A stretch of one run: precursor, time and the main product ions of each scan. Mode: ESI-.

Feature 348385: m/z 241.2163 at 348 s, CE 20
MZ	Height
89.866	50
93.003	100
102.996	54
157.013	13
161.093	84
167.867	26
183.001	41
198.065	52
220.265	29
223.038	64
223.095	40
223.205	36
236.095	72
241.216	35

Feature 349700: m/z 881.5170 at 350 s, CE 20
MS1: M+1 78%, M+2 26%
MZ	Height
61.981	3
71.009	3
85.006	3
96.969	4
123.044	1
141.158	2
190.883	2
241.011	3
303.092	2
306.995	4
316.913	5
327.233	4
341.010	2
366.277	2
404.452	4
407.884	4
456.254	3
480.035	1
634.850	3
659.990	2
672.439	2
676.997	4
713.550	1
798.997	2
815.818	3
862.346	2
875.923	2
881.516	100

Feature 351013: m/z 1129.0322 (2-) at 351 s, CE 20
MZ	Height
134.166	8
141.014	16
290.082	5
422.990	4
447.014	11
476.286	4
603.158	5
677.711	5
731.590	4
770.451	5
943.544	5
1008.511	6
1046.584	5
1068.642	7
1099.026	80
1099.464	5
1099.525	100
1099.822	5
1100.029	26
1119.570	5
1173.016	4
1227.245	6
1234.329	4
1363.742	12
1431.386	8
1453.805	4
1592.800	5
1624.353	6

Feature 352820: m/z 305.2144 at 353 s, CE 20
MZ	Height
59.015	100
79.957	27
81.933	24
126.921	7
136.917	9
141.017	56
141.875	7
183.123	3
206.072	10
222.936	6
239.922	15
245.852	6
269.007	5
275.700	2
303.019	7
305.215	83

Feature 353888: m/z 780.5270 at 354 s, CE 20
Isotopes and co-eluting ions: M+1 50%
MZ	Height
45.917	4
93.940	5
110.010	5
121.970	6
124.002	3
142.130	9
203.823	7
223.020	4
249.010	6
250.958	8
262.900	12
272.168	3
277.978	3
278.256	4
317.207	8
342.206	4
343.852	7
429.776	4
438.795	5
452.871	5
482.813	7
494.917	4
512.983	4
532.984	3
633.252	4
661.955	5
735.280	3
780.527	100

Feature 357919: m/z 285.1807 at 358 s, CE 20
MZ	Height
45.015	5
59.014	100
61.989	18
71.958	11
83.050	14
130.088	9
160.802	12
182.917	6
202.876	4
202.920	36
238.965	5
242.903	8
267.159	11
277.735	10

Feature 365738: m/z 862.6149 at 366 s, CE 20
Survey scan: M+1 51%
MZ	Height
41.003	6
84.040	6
122.967	4
258.196	5
275.163	7
290.088	11
297.241	32
327.277	28
331.724	12
342.916	9
369.729	8
371.020	5
380.945	6
490.333	7
503.363	6
557.422	9
565.127	5
573.314	5
621.782	10
658.196	6
717.504	11
747.499	14
775.562	5
788.578	100
789.561	13
789.834	5
803.541	5
862.618	44

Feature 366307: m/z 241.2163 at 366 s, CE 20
MZ	Height
134.158	44
137.096	59
153.859	49
225.146	100
236.778	21
241.216	53

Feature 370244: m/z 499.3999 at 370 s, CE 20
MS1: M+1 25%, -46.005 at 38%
MZ	Height
41.997	18
59.014	100
78.916	8
88.953	6
94.977	7
95.975	9
139.110	12
140.009	3
141.016	17
156.020	6
162.114	3
173.821	6
190.807	3
217.812	7
255.258	7
272.042	5
302.185	7
303.177	9
320.105	5
328.687	5
331.046	4
350.131	7
369.990	4
383.348	12
431.444	8
433.741	5
453.773	3
496.386	4

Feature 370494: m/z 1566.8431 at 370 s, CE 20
MZ	Height
70.971	6
76.056	7
86.473	16
214.369	6
295.020	6
334.797	6
336.399	8
434.575	7
588.174	5
660.411	6
660.821	8
683.377	8
707.930	10
725.574	6
761.289	6
821.474	9
878.561	10
895.550	8
899.079	6
1122.503	7
1434.592	5
1481.875	9
1514.680	12
1527.035	6
1539.486	6
1547.036	6
1564.513	10
1566.851	100

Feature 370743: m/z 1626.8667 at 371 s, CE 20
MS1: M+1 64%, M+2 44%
MZ	Height
40.570	16
67.759	10
132.593	18
140.581	11
203.456	8
233.011	21
302.465	10
321.189	14
452.127	11
472.328	18
584.443	12
683.864	11
684.541	7
713.494	21
923.467	7
937.151	8
989.303	8
1017.149	11
1032.282	14
1034.984	9
1161.288	8
1161.571	16
1428.055	12
1557.178	13
1566.848	100
1567.852	17
1589.460	13
1626.866	32

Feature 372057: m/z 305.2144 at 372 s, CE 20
MZ	Height
59.014	100
79.956	3
111.081	6
116.973	4
135.025	7
141.016	54
143.035	8
143.840	7
171.069	8
202.258	2
222.805	9
233.825	10
262.178	9
305.216	74

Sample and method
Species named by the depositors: Mesocricetus auratus
MS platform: Agilent 6545 QTOF
Preparation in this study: Right brain hemisphere snap-frozen, lipids extracted at CEMBIO; reversed-phase UHPLC (Poroshell 120 EC-C18) with Agilent 6545 QTOF-MS, positive and negative ESI, iterative MS/MS.
This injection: chromatography: Reversed phase; Agilent InfinityLab Poroshell 120 EC-C18 (100 x 3mm,2.7um); material: Brain
Project: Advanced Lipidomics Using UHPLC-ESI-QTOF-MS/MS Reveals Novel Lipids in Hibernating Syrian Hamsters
